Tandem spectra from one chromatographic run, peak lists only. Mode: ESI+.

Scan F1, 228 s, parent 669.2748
669.270 <100>
667.351 <16>
655.314 <6>
647.701 <7>
647.194 <5>
609.253 <11>
599.370 <5>
594.093 <5>
572.265 <6>
559.180 <5>
550.227 <5>
549.231 <6>
542.318 <8>
533.187 <5>
492.574 <5>
484.105 <7>
451.717 <6>
431.072 <5>
417.161 <6>
411.022 <5>
402.030 <5>
391.098 <5>
385.178 <5>
380.134 <5>
358.120 <6>
353.100 <10>
337.233 <5>
303.172 <5>
253.158 <5>
246.156 <5>
229.158 <5>
183.108 <4>
180.102 <4>
179.143 <5>
169.095 <10>
133.104 <7>

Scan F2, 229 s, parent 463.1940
463.192 <100>
461.344 <4>
461.286 <3>
447.408 <3>
447.313 <3>
445.203 <4>
444.163 <3>
428.236 <3>
427.727 <3>
427.286 <3>
417.140 <3>
413.309 <4>
408.177 <3>
403.092 <3>
401.749 <5>
389.179 <4>
381.132 <3>
378.248 <5>
363.111 <3>
342.158 <4>
341.202 <3>
341.160 <4>
341.097 <3>
340.984 <3>
278.085 <4>
275.204 <3>
272.073 <3>
259.196 <3>
231.212 <3>
195.085 <4>
193.103 <3>
184.039 <3>
153.128 <3>
129.055 <4>
113.058 <7>
105.031 <3>

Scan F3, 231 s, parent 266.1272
262.147 <46>
253.097 <65>
249.057 <58>
247.046 <35>
246.063 <54>
240.097 <50>
237.057 <67>
233.134 <44>
225.044 <35>
219.055 <60>
216.121 <40>
209.119 <35>
195.967 <37>
191.039 <100>
188.033 <56>
187.110 <42>
182.028 <54>
165.156 <54>
163.107 <44>
149.009 <54>
147.113 <33>
99.038 <38>

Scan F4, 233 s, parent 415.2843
415.286 <100>
413.274 <27>
413.183 <6>
413.076 <6>
396.730 <6>
389.890 <6>
381.331 <12>
381.297 <7>
375.292 <7>
358.273 <16>
358.226 <8>
357.279 <85>
343.257 <8>
305.140 <7>
303.122 <6>
301.132 <8>
295.158 <6>
289.221 <6>
277.188 <6>
261.178 <6>
261.088 <6>
253.199 <6>
247.165 <6>
244.212 <5>
240.972 <5>
237.186 <7>
221.076 <6>
201.159 <9>
195.135 <6>
189.168 <5>
185.074 <7>
163.070 <5>
149.054 <5>
136.038 <6>
133.099 <7>
113.052 <6>

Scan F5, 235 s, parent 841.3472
841.348 <100>
838.484 <5>
837.535 <3>
837.441 <4>
836.944 <3>
833.377 <3>
783.345 <3>
782.330 <4>
781.328 <10>
762.920 <4>
758.699 <3>
722.311 <5>
721.293 <9>
664.370 <3>
661.269 <4>
647.909 <3>
647.365 <4>
624.863 <3>
592.308 <3>
538.269 <4>
514.322 <3>
508.237 <2>
498.107 <3>
489.216 <3>
482.239 <3>
451.111 <3>
449.263 <3>
417.344 <3>
411.209 <2>
387.194 <3>
380.180 <3>
373.272 <3>
367.179 <3>
241.121 <3>
158.152 <4>
131.066 <3>

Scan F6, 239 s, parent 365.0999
365.100 <100>
363.307 <4>
363.275 <3>
362.267 <4>
345.208 <3>
342.237 <3>
331.235 <5>
317.206 <5>
311.126 <9>
299.132 <4>
293.098 <6>
277.023 <4>
261.088 <6>
243.091 <5>
241.147 <3>
237.048 <6>
229.077 <3>
224.972 <4>
223.131 <4>
222.057 <4>
211.105 <5>
198.996 <3>
192.982 <3>
180.992 <12>
163.075 <3>
162.979 <3>
162.136 <4>
155.068 <5>
127.094 <3>
121.092 <6>
105.029 <4>
93.061 <5>

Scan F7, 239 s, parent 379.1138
379.112 <100>
377.224 <5>
377.182 <4>
377.087 <6>
354.192 <4>
345.056 <5>
316.987 <4>
296.036 <5>
248.091 <5>
231.174 <5>
205.153 <4>
178.998 <3>
170.146 <4>
167.136 <4>
159.029 <5>
105.026 <4>

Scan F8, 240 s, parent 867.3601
867.361 <100>
849.038 <4>
809.339 <7>
808.335 <5>
807.335 <22>
795.327 <5>
794.984 <5>
778.281 <6>
770.028 <5>
762.927 <4>
760.034 <4>
716.321 <5>
697.760 <4>
606.317 <4>
573.253 <4>
562.148 <4>
556.346 <4>
553.872 <4>
506.124 <3>
455.173 <7>
454.166 <11>
453.169 <72>
451.284 <4>
437.196 <11>
402.034 <4>
389.168 <4>
365.219 <4>
337.107 <5>
317.168 <3>
306.194 <4>
304.107 <4>
299.150 <6>
269.069 <4>
263.167 <4>
237.110 <5>
196.099 <4>

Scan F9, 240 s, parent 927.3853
927.387 <100>
924.496 <3>
908.394 <3>
869.384 <3>
868.348 <5>
867.474 <3>
867.368 <21>
809.348 <4>
808.353 <5>
803.785 <3>
782.458 <3>
753.940 <3>
748.631 <3>
737.233 <4>
700.199 <3>
644.810 <3>
630.100 <4>
598.683 <3>
594.211 <3>
567.272 <3>
536.994 <3>
536.323 <3>
529.250 <3>
518.251 <3>
513.238 <3>
510.216 <4>
509.211 <7>
507.235 <4>
439.192 <6>
438.380 <4>
438.200 <8>
437.194 <37>
375.182 <3>
291.187 <3>
261.123 <3>
215.085 <3>

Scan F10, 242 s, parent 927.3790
927.385 <100>
910.558 <5>
908.466 <6>
868.361 <23>
867.377 <21>
837.096 <5>
819.306 <7>
819.206 <6>
807.331 <5>
747.313 <7>
734.472 <7>
728.804 <5>
709.974 <7>
685.185 <6>
681.192 <5>
680.144 <5>
636.344 <9>
629.611 <5>
615.282 <7>
600.319 <7>
597.374 <6>
583.302 <5>
568.266 <6>
537.624 <5>
517.240 <5>
515.345 <6>
513.820 <6>
495.285 <6>
438.202 <7>
437.184 <21>
418.286 <5>
362.197 <5>
305.189 <7>
273.101 <6>
247.159 <7>
175.076 <8>

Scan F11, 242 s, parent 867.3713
867.367 <100>
863.518 <7>
863.378 <13>
863.116 <7>
847.947 <9>
807.353 <9>
805.032 <8>
796.029 <8>
747.317 <9>
741.020 <8>
720.806 <7>
707.337 <11>
607.296 <7>
594.272 <7>
589.164 <11>
570.684 <9>
561.697 <7>
504.141 <13>
498.662 <8>
459.155 <7>
453.187 <25>
437.193 <9>
411.686 <8>
409.157 <8>
403.243 <9>
379.226 <8>
364.147 <7>
350.732 <10>
338.104 <9>
301.135 <9>
287.015 <8>
285.029 <12>
249.849 <8>
221.135 <9>
183.125 <11>
105.031 <9>

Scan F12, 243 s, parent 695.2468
693.424 <7>
693.264 <4>
692.371 <5>
677.856 <4>
652.054 <4>
649.514 <4>
636.012 <4>
597.675 <5>
594.089 <4>
567.210 <5>
557.125 <4>
523.604 <6>
497.337 <4>
484.097 <4>
481.350 <6>
451.291 <4>
442.941 <5>
437.107 <4>
436.478 <4>
413.232 <4>
382.137 <26>
381.129 <100>
375.252 <4>
348.101 <5>
338.107 <9>
337.233 <5>
337.103 <33>
324.128 <4>
285.063 <4>
284.043 <5>
282.833 <4>
226.136 <7>
171.094 <4>
151.109 <4>
105.036 <5>
101.095 <4>

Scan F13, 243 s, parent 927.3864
927.378 <100>
923.376 <5>
916.196 <6>
870.364 <5>
869.383 <5>
868.381 <12>
868.315 <4>
867.361 <10>
867.300 <4>
853.805 <4>
835.057 <4>
813.690 <3>
807.351 <7>
807.034 <4>
688.301 <4>
685.833 <5>
634.318 <4>
582.782 <4>
570.549 <5>
560.826 <4>
544.718 <4>
527.733 <5>
524.759 <3>
453.362 <4>
453.189 <5>
414.299 <5>
409.214 <4>
383.174 <4>
381.889 <5>
380.275 <4>
363.129 <5>
331.207 <4>
330.178 <4>
323.193 <4>
315.197 <4>
192.060 <4>

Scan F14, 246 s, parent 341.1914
341.194 <100>
339.280 <6>
339.249 <18>
339.146 <14>
339.110 <10>
338.089 <8>
321.253 <12>
307.219 <5>
304.232 <4>
293.057 <5>
269.145 <10>
248.108 <6>
247.073 <5>
243.096 <7>
235.076 <8>
167.068 <6>
163.078 <9>
160.086 <4>
147.115 <7>
83.083 <6>

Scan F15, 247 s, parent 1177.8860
787.600 <11>
786.596 <44>
785.593 <86>
767.581 <6>
393.298 <4>
376.293 <6>
375.288 <25>
359.285 <3>
358.282 <25>
357.279 <100>
339.268 <4>

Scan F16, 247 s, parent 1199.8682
809.581 <14>
808.579 <53>
807.575 <100>
433.293 <9>
417.286 <3>
416.285 <20>
415.282 <94>

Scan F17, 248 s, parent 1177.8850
787.599 <12>
786.596 <45>
785.593 <96>
767.582 <6>
376.291 <5>
375.290 <23>
359.285 <4>
358.283 <25>
357.279 <100>
339.268 <5>

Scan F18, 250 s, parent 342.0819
342.083 <19>
340.114 <4>
285.028 <6>
284.028 <13>
283.026 <79>
281.032 <4>
267.011 <6>
266.017 <3>
265.013 <27>
240.006 <3>
238.999 <14>
220.989 <4>
212.983 <6>
204.968 <3>
196.950 <3>
194.972 <5>
150.060 <13>
149.057 <100>
106.033 <5>
105.030 <83>

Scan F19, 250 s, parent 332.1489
150.061 <10>
149.057 <100>
105.030 <7>

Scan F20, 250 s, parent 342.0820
342.083 <22>
340.112 <9>
285.024 <6>
284.028 <14>
283.026 <66>
266.023 <3>
265.016 <23>
238.997 <13>
220.990 <3>
212.982 <6>
204.967 <3>
163.074 <3>
150.060 <6>
149.057 <100>
106.034 <5>
105.030 <79>

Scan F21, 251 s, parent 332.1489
150.061 <9>
149.057 <100>
105.030 <8>

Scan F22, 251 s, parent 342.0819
342.082 <27>
340.249 <6>
340.114 <11>
339.139 <3>
339.109 <6>
291.232 <3>
284.025 <16>
283.289 <7>
283.026 <81>
281.051 <3>
269.144 <3>
267.018 <10>
266.010 <5>
265.015 <39>
257.014 <5>
239.000 <19>
221.988 <3>
220.988 <16>
212.984 <4>
200.985 <6>
196.951 <3>
195.009 <3>
182.976 <5>
163.072 <16>
150.061 <13>
149.057 <92>
140.963 <3>
105.104 <5>
105.029 <100>
105.009 <4>

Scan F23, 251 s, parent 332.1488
150.062 <9>
149.057 <100>
105.030 <6>

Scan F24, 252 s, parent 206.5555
204.052 <26>
200.984 <5>
197.011 <6>
196.051 <5>
195.051 <20>
186.028 <6>
182.967 <7>
178.976 <9>
160.987 <6>
158.968 <5>
111.080 <9>
105.029 <100>
90.945 <7>

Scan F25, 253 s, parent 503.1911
501.323 <5>
495.805 <3>
337.121 <8>
294.104 <4>
293.099 <11>
194.085 <6>
193.086 <23>
150.062 <5>
149.057 <100>
149.029 <4>

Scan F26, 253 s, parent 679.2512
677.457 <7>
668.302 <4>
605.644 <5>
587.147 <4>
578.376 <4>
534.255 <6>
531.287 <5>
529.220 <4>
517.308 <4>
460.061 <4>
456.161 <4>
387.188 <6>
381.221 <5>
373.061 <4>
367.235 <6>
367.213 <5>
367.135 <9>
366.237 <4>
366.132 <22>
365.133 <100>
365.092 <8>
364.125 <5>
363.126 <13>
355.290 <5>
338.151 <8>
338.113 <10>
337.277 <4>
337.106 <42>
336.114 <4>
313.164 <4>
307.280 <4>
267.052 <4>
264.242 <4>
254.145 <5>
91.042 <4>
89.057 <5>

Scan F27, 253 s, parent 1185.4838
1185.495 <100>
1171.346 <5>
1142.027 <5>
1126.454 <6>
1125.453 <5>
1107.767 <5>
1102.956 <6>
1095.910 <7>
1073.272 <6>
1065.437 <13>
1045.475 <7>
1022.385 <5>
1021.665 <5>
1005.464 <6>
946.421 <6>
898.603 <7>
867.200 <5>
820.288 <5>
812.169 <5>
765.340 <11>
759.370 <6>
639.909 <5>
605.287 <5>
588.154 <5>
571.241 <8>
509.282 <5>
366.236 <7>
337.166 <5>
337.112 <6>
333.199 <5>
261.108 <5>
253.115 <9>
201.127 <8>
193.108 <5>
189.127 <6>
137.096 <7>

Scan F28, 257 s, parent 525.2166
525.210 <100>
523.307 <4>
523.242 <4>
523.155 <4>
522.755 <4>
522.631 <4>
522.352 <4>
506.286 <4>
505.717 <4>
481.292 <3>
477.987 <4>
477.342 <3>
469.484 <4>
465.570 <4>
461.552 <4>
435.142 <3>
410.129 <3>
409.128 <6>
391.250 <3>
366.176 <3>
352.120 <3>
327.256 <3>
305.101 <4>
261.125 <4>
251.203 <4>
247.185 <3>
239.087 <4>
239.055 <3>
189.027 <3>
188.107 <4>
181.128 <3>
168.107 <4>
161.129 <4>
157.080 <3>
149.058 <4>
97.986 <4>

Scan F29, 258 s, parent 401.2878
401.285 <100>
399.310 <13>
399.079 <8>
387.017 <6>
379.010 <4>
378.163 <6>
378.010 <5>
377.009 <4>
374.078 <4>
372.256 <4>
366.303 <4>
366.228 <5>
345.153 <4>
343.215 <5>
338.990 <7>
327.201 <4>
319.210 <4>
316.989 <6>
313.225 <4>
305.972 <4>
302.698 <4>
298.042 <5>
297.033 <6>
284.981 <5>
265.097 <4>
265.001 <6>
261.101 <4>
259.119 <5>
253.032 <5>
243.088 <6>
211.059 <5>
207.021 <5>
187.008 <4>
167.138 <5>
133.958 <4>
132.003 <4>

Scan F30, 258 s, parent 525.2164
525.211 <100>
523.435 <4>
523.281 <5>
523.213 <8>
522.339 <5>
483.166 <4>
480.229 <6>
477.395 <4>
470.329 <5>
462.275 <5>
433.152 <4>
384.191 <6>
384.157 <4>
367.167 <5>
337.240 <4>
336.249 <4>
326.180 <5>
312.166 <5>
307.105 <4>
306.098 <5>
282.105 <5>
260.050 <4>
243.050 <5>
239.170 <5>
213.107 <6>
210.071 <4>
197.051 <4>
191.170 <6>
189.167 <5>
157.084 <5>
149.059 <4>
138.034 <5>
135.108 <5>
123.075 <4>
121.099 <5>
97.091 <6>

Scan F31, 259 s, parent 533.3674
533.369 <100>
531.368 <12>
528.752 <4>
525.232 <4>
512.984 <5>
502.204 <5>
494.765 <3>
484.514 <3>
470.022 <5>
467.328 <4>
459.201 <3>
422.351 <4>
417.162 <4>
393.239 <4>
383.177 <3>
367.162 <3>
349.087 <3>
328.150 <4>
325.148 <5>
316.151 <3>
297.104 <3>
289.215 <4>
289.128 <4>
281.081 <4>
256.045 <5>
255.162 <3>
253.139 <3>
245.191 <5>
245.102 <4>
243.151 <4>
184.028 <4>
176.107 <3>
151.101 <5>
150.059 <3>
133.023 <5>
120.071 <3>

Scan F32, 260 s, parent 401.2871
401.286 <100>
399.315 <5>
399.230 <1>
389.093 <1>
387.006 <2>
384.323 <2>
381.323 <1>
379.240 <2>
377.001 <2>
373.985 <1>
371.177 <2>
371.075 <1>
366.994 <2>
356.999 <3>
346.988 <2>
345.142 <3>
338.118 <2>
330.207 <1>
326.990 <2>
321.221 <2>
320.155 <1>
289.077 <1>
285.044 <2>
268.919 <1>
262.098 <2>
261.133 <1>
247.917 <2>
239.178 <1>
233.081 <2>
215.010 <1>
214.167 <2>
208.096 <2>
180.007 <2>
177.047 <1>
133.959 <1>
115.952 <1>

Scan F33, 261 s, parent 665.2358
352.125 <17>
351.120 <100>
338.109 <17>
337.104 <90>

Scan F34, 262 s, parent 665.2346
663.425 <42>
662.404 <6>
661.890 <8>
642.389 <4>
635.560 <4>
623.344 <3>
598.248 <4>
595.247 <3>
587.383 <4>
505.312 <4>
357.140 <3>
356.226 <3>
352.119 <25>
351.121 <100>
345.878 <4>
338.139 <5>
338.109 <10>
337.105 <65>
313.279 <3>
227.134 <3>

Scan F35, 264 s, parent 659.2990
657.758 <5>
657.320 <6>
656.020 <5>
655.402 <5>
635.336 <6>
598.881 <7>
561.725 <5>
557.200 <8>
546.658 <5>
531.967 <5>
471.706 <5>
471.347 <5>
463.917 <5>
459.352 <5>
425.195 <5>
422.261 <5>
419.188 <5>
393.260 <5>
347.166 <5>
347.136 <5>
346.172 <12>
345.181 <100>
343.221 <17>
337.104 <42>
308.099 <5>
300.163 <5>
275.201 <10>
249.113 <5>
188.100 <6>
175.113 <6>
161.115 <4>
155.095 <6>
144.072 <5>
133.062 <4>
117.089 <5>
99.038 <5>

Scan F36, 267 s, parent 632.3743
632.372 <53>
630.398 <21>
629.860 <10>
617.384 <9>
616.943 <8>
616.406 <17>
614.379 <9>
608.555 <10>
607.018 <12>
565.409 <9>
521.251 <10>
510.349 <10>
485.214 <8>
474.371 <8>
455.346 <11>
454.353 <100>
436.333 <9>
424.368 <11>
421.147 <11>
412.241 <8>
409.299 <10>
370.156 <9>
366.181 <8>
366.137 <8>
365.145 <17>
363.688 <9>
338.117 <17>
337.124 <9>
337.094 <22>
331.706 <10>
296.158 <8>
289.193 <11>
162.146 <11>
154.088 <32>
131.068 <14>
124.077 <15>

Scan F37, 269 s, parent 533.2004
504.141 <6>
503.137 <14>
364.124 <3>
363.130 <6>
362.127 <100>
163.073 <9>

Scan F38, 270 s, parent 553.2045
553.205 <100>
551.658 <4>
551.561 <7>
551.401 <2>
551.315 <12>
551.126 <2>
550.581 <3>
550.337 <2>
550.059 <3>
534.363 <2>
433.299 <2>
431.166 <4>
407.201 <2>
394.229 <2>
334.091 <3>
333.096 <9>
311.711 <2>
309.205 <2>
261.112 <2>
256.122 <2>
254.141 <2>
226.120 <2>
220.058 <2>
219.148 <2>
219.113 <2>
193.083 <5>
190.115 <2>
188.102 <2>
177.110 <2>
166.089 <3>
163.065 <2>
155.092 <3>
149.057 <18>
102.062 <2>
89.055 <3>
79.048 <2>

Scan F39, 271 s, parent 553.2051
553.205 <100>
551.656 <11>
551.566 <6>
551.393 <3>
551.318 <19>
550.657 <1>
550.331 <4>
549.834 <1>
549.545 <1>
544.331 <1>
536.046 <1>
517.219 <1>
502.208 <1>
493.234 <1>
483.746 <1>
473.262 <1>
408.199 <1>
388.306 <1>
375.136 <1>
335.107 <1>
334.100 <2>
333.097 <3>
318.192 <1>
227.124 <1>
204.107 <1>
193.083 <1>
188.101 <1>
177.112 <2>
156.097 <1>
149.054 <3>
133.082 <2>
124.086 <1>
89.052 <1>

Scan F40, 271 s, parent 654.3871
654.386 <100>
652.723 <19>
652.392 <19>
652.324 <3>
652.227 <4>
652.036 <5>
651.313 <3>
645.745 <3>
644.682 <3>
603.839 <3>
487.736 <3>
394.701 <3>
365.136 <8>
353.182 <8>
347.178 <3>
339.106 <5>
338.106 <24>
337.105 <77>
337.062 <3>
336.173 <3>
335.162 <11>
311.201 <4>
291.233 <3>
243.153 <6>
199.136 <3>
191.773 <3>
190.121 <3>
177.108 <12>
133.081 <6>
102.064 <4>
89.054 <7>
85.100 <5>

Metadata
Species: Homo sapiens
Acquired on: maXis
Material: feces
Clinical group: healthy
Project: DrugMetabolism
